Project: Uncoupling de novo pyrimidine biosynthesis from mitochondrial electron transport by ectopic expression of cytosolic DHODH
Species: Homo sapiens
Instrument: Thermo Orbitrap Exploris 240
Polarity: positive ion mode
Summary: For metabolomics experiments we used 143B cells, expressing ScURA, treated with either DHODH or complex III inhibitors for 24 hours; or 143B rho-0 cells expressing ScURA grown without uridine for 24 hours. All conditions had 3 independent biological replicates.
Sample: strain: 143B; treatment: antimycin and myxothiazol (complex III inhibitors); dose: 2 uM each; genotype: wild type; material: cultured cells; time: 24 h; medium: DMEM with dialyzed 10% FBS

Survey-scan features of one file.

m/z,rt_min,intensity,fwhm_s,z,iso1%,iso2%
87.044,8.19,1.5e5,21,-,-,-
843.367,8.19,1.3e5,13,-,-,-
113.071,8.21,1.1e6,10,-,-,-
791.155,8.21,4.9e5,12,1,31,-
777.572,8.21,4.2e5,9,-,-,-
518.219,8.21,4.2e5,10,-,-,-
783.185,8.21,2.1e5,6,-,-,-
306.181,8.21,2.0e5,30,-,-,-
834.062,8.21,1.6e5,11,-,-,-
160.073,8.21,1.5e5,8,-,-,-
158.092,8.21,1.3e5,8,-,-,-
212.101,8.21,1.3e5,25,-,-,-
272.258,8.21,1.2e5,45,-,-,-
217.107,8.21,1.1e5,45,-,-,-
106.050,8.22,1.2e6,15,-,-,-
841.450,8.22,9.1e5,6,1,42,-
860.901,8.22,3.6e5,5,-,-,-
893.369,8.22,3.4e5,9,-,-,-
755.142,8.22,3.1e5,10,-,-,-
861.055,8.22,2.3e5,9,-,-,-
841.368,8.22,2.2e5,6,-,-,-
837.866,8.22,1.6e5,8,-,-,-
834.448,8.22,1.6e5,12,-,-,-
869.609,8.22,1.3e5,13,-,-,-
99.055,8.22,9.8e4,42,-,-,-
870.182,8.24,2.3e5,6,-,-,-
838.532,8.24,1.3e5,6,2,76,-
843.783,8.24,1.3e5,12,-,-,-
228.196,8.24,9.2e4,35,-,-,-
123.040,8.24,7.9e4,22,-,-,-
298.097,8.25,5.0e5,16,-,-,-
250.093,8.25,3.9e5,13,-,-,-
485.130,8.25,3.6e5,14,-,-,-
348.071,8.25,1.4e5,10,-,-,-
893.755,8.25,1.3e5,6,-,-,-
188.997,8.25,1.0e5,12,-,-,-
713.132,8.25,9.7e4,9,-,-,-
186.078,8.27,8.4e5,9,-,-,-
232.986,8.27,2.0e5,10,-,-,-
324.046,8.27,1.9e5,11,-,-,-
336.140,8.27,1.9e5,8,-,-,-
327.008,8.27,1.7e5,47,-,-,-
893.524,8.27,1.6e5,5,-,-,-
116.034,8.27,1.3e5,13,-,-,-
252.144,8.27,9.7e4,33,-,-,-
332.186,8.27,9.0e4,29,-,-,-
401.140,8.28,5.9e5,14,-,-,-
187.001,8.28,2.5e5,12,-,-,-
830.058,8.28,1.9e5,5,-,-,-
246.079,8.28,1.6e5,23,-,-,-
898.886,8.28,9.6e4,7,-,-,-
199.169,8.28,8.1e4,41,-,-,-
721.531,8.30,1.8e5,11,-,-,-
310.113,8.30,1.5e5,9,-,-,-
225.196,8.30,1.5e5,27,-,-,-
843.700,8.30,1.3e5,18,-,-,-
835.948,8.30,8.4e4,6,-,-,-
355.012,8.31,7.0e5,11,-,-,-
230.991,8.31,3.4e5,15,-,-,-
842.537,8.31,2.5e5,12,-,-,-
741.127,8.31,2.4e5,14,-,-,-
490.177,8.33,1.3e6,14,1,18,-
241.155,8.33,3.4e5,48,-,-,-
131.070,8.33,1.4e5,158,-,-,-
843.616,8.33,1.4e5,6,-,-,-
254.160,8.33,1.1e5,358,-,-,-
376.994,8.33,8.0e4,5,-,-,-
315.080,8.35,1.2e6,10,1,14,-
357.008,8.35,4.3e5,10,1,16,58
90.091,8.35,3.2e5,21,-,-,-
489.193,8.35,3.1e5,17,-,-,-
777.650,8.35,2.7e5,17,-,-,-
285.119,8.35,1.6e5,20,-,-,-
838.367,8.35,1.4e5,7,-,-,-
156.991,8.35,1.4e5,21,-,-,-
829.844,8.35,1.0e5,7,-,-,-
306.076,8.35,8.6e4,7,-,-,-
215.094,8.35,8.0e4,12,-,-,-
476.161,8.36,1.3e6,11,1,18,-
707.222,8.36,6.4e5,11,1,30,-
234.077,8.36,4.9e5,20,-,-,-
145.050,8.36,3.3e5,18,-,-,-
721.602,8.36,2.2e5,12,-,-,-
869.752,8.36,1.8e5,11,-,-,-
308.280,8.36,1.6e5,371,-,-,-
489.115,8.36,1.5e5,11,-,-,-
213.094,8.36,1.4e5,10,-,-,-
898.672,8.36,1.4e5,11,-,-,-
775.955,8.36,1.3e5,9,-,-,-
776.265,8.36,1.1e5,15,-,-,-
450.019,8.36,1.1e5,7,-,-,-
122.081,8.36,8.5e4,20,-,-,-
381.079,8.38,3.9e5,12,-,-,-
448.166,8.38,3.4e5,17,-,-,-
893.677,8.38,1.8e5,19,-,-,-
843.453,8.38,1.8e5,6,-,-,-
838.117,8.38,1.7e5,15,1,63,-
829.987,8.38,1.6e5,9,-,-,-
130.159,8.38,9.4e4,58,-,-,-
313.176,8.38,9.1e4,13,-,-,-
